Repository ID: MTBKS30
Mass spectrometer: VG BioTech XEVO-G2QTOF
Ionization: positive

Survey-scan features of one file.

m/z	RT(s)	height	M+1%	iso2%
66.019	45	2.9e2	-	-
68.981	45	1.8e2	-	-
201.956	78	1.2e2	-	-
163.038	130	7.6e2	-	-
145.029	130	7.6e1	-	-
163.038	163	4.8e2	-	-
447.110	171	7.4e2	-	-
691.183	173	1.3e2	-	-
139.040	173	7.4e1	-	-
648.213	230	1.7e3	-	-
630.203	230	1.2e3	-	-
631.216	231	3.9e2	-	-
649.215	232	1.6e3	38	-
631.199	232	5.4e2	-	-
509.181	291	1.9e3	-	-
509.172	303	1.4e2	-	-
491.171	303	4.2e1	-	-
591.164	317	1.7e2	-	-
511.196	317	7.5e2	-	-
475.172	317	6.4e1	-	-
493.182	318	2.1e2	-	-
1151.339	331	2.3e2	-	-
510.182	332	1.3e2	-	-
509.178	334	3.1e2	-	-
511.193	349	2.4e2	-	-
484.200	349	1.6e2	-	-
493.160	398	4.7e1	-	-
493.185	400	3.3e2	-	-
142.123	730	1.5e2	-	-
142.121	755	1.4e2	-	-
141.956	805	1.1e2	-	-
